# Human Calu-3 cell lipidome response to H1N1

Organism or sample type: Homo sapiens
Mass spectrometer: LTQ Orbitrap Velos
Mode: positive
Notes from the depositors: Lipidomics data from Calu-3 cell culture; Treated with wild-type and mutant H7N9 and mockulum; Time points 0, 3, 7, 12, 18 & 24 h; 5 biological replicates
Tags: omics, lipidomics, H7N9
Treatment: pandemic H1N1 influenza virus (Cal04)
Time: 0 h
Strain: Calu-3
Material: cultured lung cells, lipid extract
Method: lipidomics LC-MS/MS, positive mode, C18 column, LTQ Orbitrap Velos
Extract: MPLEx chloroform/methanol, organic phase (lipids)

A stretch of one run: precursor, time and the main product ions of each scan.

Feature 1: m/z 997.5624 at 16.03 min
mz,intensity
509.2434,62
510.3568,94
511.2680,100
529.5367,3
811.4445,2
829.6539,5
884.4576,4
939.4462,11
940.5872,24
941.5844,20
942.7546,2
978.7499,7
979.6915,23
980.8831,3

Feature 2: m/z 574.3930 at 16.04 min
mz,intensity
168.0400,5
252.1460,6
295.0572,6
319.0930,7
332.8044,5
375.1659,100
410.0390,7
431.2277,50
471.0248,6
485.8230,8
487.2885,11
493.1240,7

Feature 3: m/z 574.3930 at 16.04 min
mz,intensity
290.2856,3
291.2604,4
324.3298,4
383.4192,3
430.2403,4
431.3916,12
461.2728,3
487.3050,100
529.1630,3
530.2007,14
547.0193,5
547.6336,3
556.6049,6
565.6133,11

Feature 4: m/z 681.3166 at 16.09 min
mz,intensity
195.0252,56
198.1301,5
209.1789,6
409.4448,4
411.3284,19
489.6622,9
571.2996,15
617.6785,5
621.3439,17
646.4299,5
647.7282,12
662.3126,8
663.5278,76
664.8560,100

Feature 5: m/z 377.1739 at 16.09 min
mz,intensity
263.0436,6
264.0466,26
265.0490,32
319.1030,3
320.1088,34
321.1113,100
375.1542,4
377.1733,74

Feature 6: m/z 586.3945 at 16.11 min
mz,intensity
261.0163,7
371.2542,6
398.1928,5
431.2994,25
440.4711,5
487.3451,55
525.6555,22
526.3514,100
527.3871,13
530.2281,4
545.2662,40
563.2467,7
568.1160,13
569.4922,64

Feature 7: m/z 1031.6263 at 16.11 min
mz,intensity
94.9679,6
119.0450,6
255.8410,7
346.1458,7
366.6760,7
375.1479,10
563.2227,7
716.2966,7
863.3170,9
873.1032,7
919.3646,32
920.3680,15
975.4294,100
976.4300,45

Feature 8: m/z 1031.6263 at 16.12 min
mz,intensity
545.3616,4
918.3687,6
919.3948,7
957.5397,6
959.6337,3
966.8350,3
972.6394,3
973.4451,6
974.4995,49
975.5085,100
976.4835,24
1013.5850,11
1014.7777,5
1015.6080,5

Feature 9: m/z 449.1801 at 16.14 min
mz,intensity
97.0037,8
117.0086,100
147.0187,45
149.0343,12
159.0186,6
165.0289,27
179.0444,12
197.0546,5
213.0046,17
215.0802,6
243.0150,74
353.1828,6
361.0920,12
417.1534,14

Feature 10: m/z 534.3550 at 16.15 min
mz,intensity
237.1815,2
320.1067,2
321.1089,2
375.1692,14
376.1712,73
377.1735,91
410.2095,2
431.2215,9
432.2317,41
433.2350,100
474.8640,5
488.2930,8
489.2965,43
534.3528,7

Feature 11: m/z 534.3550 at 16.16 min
mz,intensity
376.1936,1
377.1053,1
432.3022,10
433.2101,20
488.3147,22
489.3107,100
490.1671,2
491.1136,1

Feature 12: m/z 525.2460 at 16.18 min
mz,intensity
380.9957,10
393.1261,9
439.7945,22
469.1767,100
503.9809,3
507.3999,19

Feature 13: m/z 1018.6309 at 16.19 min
mz,intensity
150.9150,2
206.8094,2
216.1209,3
326.9207,3
375.1484,3
413.9522,3
459.0733,3
511.1004,5
531.2539,100
532.2574,92
571.1918,55
589.2015,20
621.5668,3
921.4338,3

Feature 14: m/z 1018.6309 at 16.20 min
mz,intensity
531.2980,100
532.3027,76
569.3095,2
571.2603,12
572.0837,2
648.6820,2
692.3059,3
828.0314,2
931.8933,4
941.7308,2
956.7297,3
987.5090,4
997.1567,2
1018.6434,11

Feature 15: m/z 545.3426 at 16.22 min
mz,intensity
184.1555,100
185.1005,12
255.0763,5
285.2193,10
357.2476,17
421.4329,10
457.3766,6
469.3584,12
485.5016,20
487.0832,23
526.4809,29
527.5653,85
528.5419,14

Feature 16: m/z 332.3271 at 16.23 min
mz,intensity
91.0532,1
117.0684,1
119.0841,89
212.2344,34
214.2499,1
290.2440,1
332.3268,100

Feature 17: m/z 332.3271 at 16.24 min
mz,intensity
116.9545,1
119.0399,47
212.2169,100
227.0173,1
240.2632,2
287.2017,1
290.3317,3
314.2729,2

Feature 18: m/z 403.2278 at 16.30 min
mz,intensity
209.2120,21
243.1938,22
253.1380,13
269.2575,14
284.2510,21
329.1739,44
342.8174,34
345.2291,29
347.1928,20
357.3019,19
358.9849,40
361.2988,16
371.2060,18
385.1684,100

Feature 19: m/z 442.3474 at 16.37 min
mz,intensity
123.0879,11
139.1647,9
144.9826,21
221.2095,18
239.1270,100
245.2236,39
270.1891,33
299.1786,10
316.1447,7
357.2370,12
383.2272,94
424.3555,43
425.4277,15
433.3383,12

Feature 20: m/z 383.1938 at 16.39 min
mz,intensity
211.1594,6
221.1630,7
271.1495,12
287.1767,8
309.0093,8
311.3681,6
320.3444,6
323.3067,28
325.2536,6
337.2943,9
341.0755,7
351.2417,100
365.3282,37
375.1252,6

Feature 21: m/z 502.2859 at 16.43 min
mz,intensity
361.2755,100
362.0047,1
484.3204,11
485.3690,36

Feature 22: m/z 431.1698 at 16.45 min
mz,intensity
159.0403,3
215.0656,10
222.9985,4
241.2094,13
243.1754,4
271.1813,30
279.0540,18
319.0197,23
320.8449,11
335.1230,100
335.7671,3
353.2584,7
375.0907,98
431.1744,60

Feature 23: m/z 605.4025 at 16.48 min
mz,intensity
95.0844,100
97.1001,50
109.0998,61
111.1154,35
121.0996,45
123.1152,45
135.1151,38
137.1308,22
149.1304,21
151.1460,10
165.1616,11
247.2383,29
265.2492,78
267.2648,28

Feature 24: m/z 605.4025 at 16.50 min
mz,intensity
135.1628,2
247.2130,3
257.9966,2
265.2502,11
267.2856,2
321.2734,3
545.3149,3
546.3990,17
547.4326,100
561.1653,3
569.3352,4
570.4764,3
587.5563,9
588.4591,7

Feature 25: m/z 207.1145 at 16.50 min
mz,intensity
91.0531,100
129.0682,52
164.9277,1
178.0751,2
179.0831,2
207.1139,24

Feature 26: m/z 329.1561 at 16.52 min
mz,intensity
91.0532,3
98.9830,26
105.0321,2
105.0685,2
133.0630,7
174.9899,3
176.9866,2
187.1091,100
195.0336,2
199.1087,2
209.0930,14
227.1399,6
268.2599,19
269.1862,21

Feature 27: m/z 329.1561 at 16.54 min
mz,intensity
174.9606,5
187.0840,100
207.0447,4
209.1515,20
251.0713,34
252.9594,57
255.1649,6
268.2601,28
269.1246,94
270.0780,4
271.1372,5
273.1484,22
311.3069,21
312.2114,5

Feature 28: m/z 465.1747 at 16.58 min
mz,intensity
331.1020,4
369.2819,1
377.1532,2
387.1873,65
409.0904,22
433.1437,100
434.1321,1
447.3213,1

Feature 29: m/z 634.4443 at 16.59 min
mz,intensity
121.0632,24
131.0685,6
133.0841,100
135.0786,5
147.0784,12
149.0940,10
163.1096,5
165.0886,28
177.1096,20
191.1037,5
209.1143,10
247.2021,42
273.2179,6
291.2278,68

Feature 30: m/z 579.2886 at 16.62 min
mz,intensity
117.0086,32
147.0189,4
181.0242,3
313.1162,3
321.0243,6
331.1261,88
359.0764,6
369.1783,12
377.0865,33
387.1879,53
409.1111,16
433.1482,100
447.1607,3
465.1739,21
